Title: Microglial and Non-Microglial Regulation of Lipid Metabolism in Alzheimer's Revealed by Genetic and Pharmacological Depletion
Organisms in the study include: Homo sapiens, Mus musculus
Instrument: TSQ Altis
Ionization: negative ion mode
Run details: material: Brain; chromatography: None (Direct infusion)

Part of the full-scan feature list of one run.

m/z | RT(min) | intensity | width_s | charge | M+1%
721.3 | 0.72 | 3.0e4 | 8 | - | -
895.2 | 0.72 | 2.9e4 | 9 | - | -
998.7 | 0.72 | 2.7e4 | 9 | - | -
779.1 | 0.72 | 2.5e4 | 9 | - | -
609.1 | 0.72 | 2.4e4 | 10 | - | -
671.1 | 0.72 | 2.3e4 | 5 | - | -
964.4 | 0.72 | 2.2e4 | 8 | - | -
621.5 | 0.72 | 2.1e4 | 7 | - | -
606.2 | 0.72 | 2.0e4 | 19 | - | -
733.3 | 0.73 | 5.0e4 | 9 | - | -
906.2 | 0.73 | 4.0e4 | 10 | - | -
810.2 | 0.73 | 3.4e4 | 4 | 1 | 83
722.8 | 0.73 | 2.9e4 | 4 | - | -
665.2 | 0.73 | 2.7e4 | 3 | - | -
602.8 | 0.73 | 2.6e4 | 3 | - | -
969.5 | 0.73 | 2.5e4 | 11 | - | -
804.9 | 0.73 | 2.4e4 | 6 | - | -
697.0 | 0.73 | 2.3e4 | 8 | - | -
958.2 | 0.73 | 2.2e4 | 3 | - | -
947.4 | 0.73 | 2.1e4 | 9 | - | -
731.4 | 0.75 | 6.7e4 | 5 | - | -
814.3 | 0.75 | 5.5e4 | 7 | - | -
901.3 | 0.75 | 4.5e4 | 10 | - | -
730.2 | 0.75 | 4.4e4 | 10 | - | -
912.4 | 0.75 | 4.0e4 | 7 | - | -
702.4 | 0.75 | 3.9e4 | 3 | 1 | 47
704.5 | 0.75 | 3.1e4 | 10 | - | -
808.8 | 0.75 | 3.1e4 | 14 | - | -
707.4 | 0.75 | 3.1e4 | 11 | - | -
677.0 | 0.75 | 3.0e4 | 4 | - | -
974.5 | 0.75 | 2.8e4 | 6 | - | -
931.9 | 0.75 | 2.0e4 | 4 | - | -
897.3 | 0.75 | 1.9e4 | 7 | - | -
861.2 | 0.76 | 3.3e4 | 6 | - | -
793.7 | 0.76 | 3.2e4 | 15 | - | -
902.7 | 0.76 | 3.1e4 | 4 | 1 | 68
728.7 | 0.76 | 3.0e4 | 10 | - | -
870.4 | 0.76 | 2.9e4 | 12 | - | -
847.1 | 0.76 | 2.9e4 | 5 | - | -
910.3 | 0.76 | 2.9e4 | 7 | - | -
927.4 | 0.76 | 2.8e4 | 14 | - | -
982.1 | 0.76 | 2.8e4 | 5 | - | -
608.2 | 0.76 | 2.7e4 | 5 | - | -
934.4 | 0.76 | 2.6e4 | 5 | - | -
804.1 | 0.76 | 2.5e4 | 10 | - | -
953.0 | 0.76 | 2.4e4 | 7 | - | -
936.0 | 0.76 | 2.2e4 | 4 | - | -
852.4 | 0.76 | 2.1e4 | 4 | - | -
737.1 | 0.76 | 2.0e4 | 12 | - | -
818.2 | 0.78 | 4.4e4 | 9 | - | -
622.3 | 0.78 | 3.8e4 | 6 | - | -
842.9 | 0.78 | 3.4e4 | 4 | - | -
854.4 | 0.78 | 3.4e4 | 6 | - | -
603.2 | 0.78 | 3.3e4 | 6 | - | -
812.3 | 0.78 | 3.2e4 | 13 | - | -
787.3 | 0.78 | 2.8e4 | 10 | - | -
977.4 | 0.78 | 2.8e4 | 4 | - | -
756.5 | 0.78 | 2.7e4 | 5 | - | -
630.1 | 0.78 | 2.5e4 | 6 | - | -
878.1 | 0.78 | 2.5e4 | 3 | - | -
955.5 | 0.78 | 2.5e4 | 3 | - | -
941.9 | 0.78 | 2.4e4 | 9 | - | -
944.8 | 0.78 | 2.3e4 | 7 | - | -
855.9 | 0.78 | 2.3e4 | 10 | - | -
653.9 | 0.79 | 3.8e4 | 4 | - | -
902.1 | 0.79 | 2.9e4 | 8 | 1 | 73
624.4 | 0.79 | 2.8e4 | 4 | - | -
907.5 | 0.79 | 2.8e4 | 10 | - | -
631.1 | 0.79 | 2.7e4 | 14 | 1 | 63
780.0 | 0.79 | 2.6e4 | 5 | - | -
869.4 | 0.79 | 2.5e4 | 8 | - | -
644.1 | 0.79 | 2.5e4 | 6 | - | -
642.2 | 0.79 | 2.5e4 | 5 | - | -
637.1 | 0.79 | 2.3e4 | 4 | - | -
837.3 | 0.79 | 2.3e4 | 13 | - | -
987.9 | 0.79 | 2.3e4 | 2 | - | -
950.8 | 0.79 | 2.1e4 | 9 | 1 | 93
846.5 | 0.80 | 4.1e4 | 6 | - | -
857.3 | 0.80 | 3.8e4 | 9 | - | -
711.2 | 0.80 | 3.2e4 | 18 | - | -
705.2 | 0.80 | 2.4e4 | 13 | - | -
931.6 | 0.80 | 2.2e4 | 5 | - | -
996.7 | 0.80 | 2.2e4 | 4 | - | -
670.2 | 0.80 | 2.2e4 | 10 | - | -
819.3 | 0.82 | 4.2e4 | 10 | - | -
920.4 | 0.82 | 3.4e4 | 4 | - | -
890.5 | 0.82 | 3.3e4 | 7 | 1 | 79
915.3 | 0.82 | 2.9e4 | 6 | - | -
853.4 | 0.82 | 2.8e4 | 12 | - | -
783.9 | 0.82 | 2.7e4 | 6 | - | -
649.0 | 0.82 | 2.5e4 | 5 | - | -
988.9 | 0.82 | 2.3e4 | 11 | - | -
992.7 | 0.82 | 2.3e4 | 9 | - | -
957.2 | 0.82 | 2.3e4 | 6 | - | -
879.2 | 0.82 | 2.2e4 | 7 | - | -
657.5 | 0.82 | 2.1e4 | 5 | - | -
828.4 | 0.82 | 2.1e4 | 5 | - | -
683.9 | 0.82 | 2.1e4 | 10 | - | -
829.4 | 0.82 | 1.9e4 | 9 | - | -
731.2 | 0.83 | 1.6e5 | 3 | - | -
